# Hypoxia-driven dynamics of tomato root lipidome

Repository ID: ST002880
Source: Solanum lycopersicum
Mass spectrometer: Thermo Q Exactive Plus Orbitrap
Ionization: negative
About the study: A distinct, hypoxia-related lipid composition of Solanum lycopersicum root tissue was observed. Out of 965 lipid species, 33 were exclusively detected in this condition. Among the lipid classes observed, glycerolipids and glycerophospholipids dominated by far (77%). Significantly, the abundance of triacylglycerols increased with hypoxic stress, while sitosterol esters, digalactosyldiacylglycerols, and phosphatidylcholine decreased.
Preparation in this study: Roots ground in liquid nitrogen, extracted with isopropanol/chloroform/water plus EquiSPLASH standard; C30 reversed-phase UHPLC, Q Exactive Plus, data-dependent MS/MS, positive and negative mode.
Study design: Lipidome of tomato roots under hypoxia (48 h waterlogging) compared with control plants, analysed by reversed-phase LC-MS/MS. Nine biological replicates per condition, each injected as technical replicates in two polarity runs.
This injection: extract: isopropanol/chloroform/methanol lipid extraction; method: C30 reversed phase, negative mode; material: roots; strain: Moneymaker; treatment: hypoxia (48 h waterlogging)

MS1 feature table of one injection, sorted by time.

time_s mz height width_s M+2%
1079 180.972 1.4e5 77 -
1079 203.883 6.6e4 77 -
1081 991.658 8.1e4 10 -
1081 722.555 7.3e4 11 -
1082 756.555 1.4e5 10 -
1082 654.568 7.2e4 10 -
1084 115.880 7.5e4 32 -
1084 115.961 7.0e4 55 -
1084 410.843 5.5e4 76 -
1086 112.980 1.8e5 29 -
1086 158.909 7.9e4 15 -
1086 193.931 5.5e4 201 -
1089 136.890 2.8e5 19 -
1089 974.624 2.1e5 14 32
1089 928.634 1.2e5 14 -
1089 384.263 1.2e5 21 -
1089 135.894 9.9e4 19 -
1090 849.588 3.4e5 11 17
1090 681.512 1.2e5 10 -
1092 294.179 7.3e4 30 -
1094 158.909 9.7e4 26 -
1095 158.981 1.2e5 35 -
1095 823.573 1.1e5 10 -
1095 112.998 9.6e4 66 -
1095 814.642 5.9e4 19 -
1095 543.442 5.9e4 10 -
1097 216.853 1.5e5 14 -
1097 127.039 1.3e5 51 -
1097 159.040 1.1e5 32 -
1097 922.639 8.4e4 13 -
1097 116.923 7.2e4 24 -
1098 932.675 2.9e5 10 -
1098 113.024 2.5e5 10 -
1098 115.959 9.9e4 19 -
1098 714.507 9.9e4 10 -
1098 144.978 5.7e4 13 -
1100 158.968 1.2e5 82 -
1100 116.931 6.1e4 35 -
1102 117.918 4.6e5 24 -
1105 870.622 9.2e4 11 -
1105 116.924 8.1e4 13 -
1106 112.946 1.7e5 6 -
1106 100.945 9.8e4 19 -
1106 820.607 6.0e4 10 -
1106 200.851 5.6e4 26 -
1106 144.979 5.5e4 18 -
1108 156.894 1.9e5 29 -
1108 332.826 1.6e5 42 -
1108 128.927 1.5e5 109 -
1108 256.906 1.1e5 35 -
1108 257.908 9.9e4 40 -
1108 322.798 7.4e4 16 -
1108 116.932 6.3e4 26 -
1108 324.795 6.1e4 13 -
1108 194.853 5.5e4 19 -
1108 410.843 4.9e4 43 -
1110 158.892 1.0e5 26 -
1110 204.882 7.1e4 19 -
1111 828.576 4.5e5 13 12
1113 744.555 2.8e5 13 15
1113 112.945 2.0e5 79 -
1113 213.918 5.3e4 16 -
1114 112.980 2.1e5 37 -
1116 782.571 1.0e5 8 -
1119 146.922 2.5e5 29 -
1119 334.824 5.1e4 32 -
1121 248.960 1.2e5 34 -
1121 343.852 1.0e5 42 -
1121 183.897 8.4e4 138 -
1121 331.829 6.0e4 47 -
1123 846.622 1.4e5 13 18
1124 113.023 2.9e5 23 -
1124 314.861 5.2e4 50 -
1124 333.825 4.9e4 37 -
1126 844.652 1.8e5 11 -
1126 906.643 7.6e4 10 -
1127 112.946 1.6e5 15 -
1127 609.557 1.4e5 10 -
1127 996.706 9.3e4 10 24
1127 158.911 7.0e4 15 -
1127 115.880 6.8e4 15 -
1129 854.582 2.0e5 10 21
1129 723.535 7.3e4 10 -
1129 677.545 6.4e4 8 -
1131 740.605 2.2e5 11 13
1131 808.592 1.1e5 10 -
1132 115.915 9.5e4 69 -
1132 144.916 6.0e4 16 -
1134 874.662 3.5e5 13 19
1134 158.981 1.1e5 37 -
1134 311.223 6.2e4 13 -
1134 329.902 5.3e4 52 -
1134 319.873 5.0e4 23 -
1135 112.980 2.0e5 40 -
1135 158.968 1.1e5 53 -
1135 201.858 1.1e5 27 -
1135 115.879 9.2e4 29 -
1135 158.969 8.7e4 6 -
1135 814.597 7.4e4 8 -
1135 116.886 6.0e4 29 -
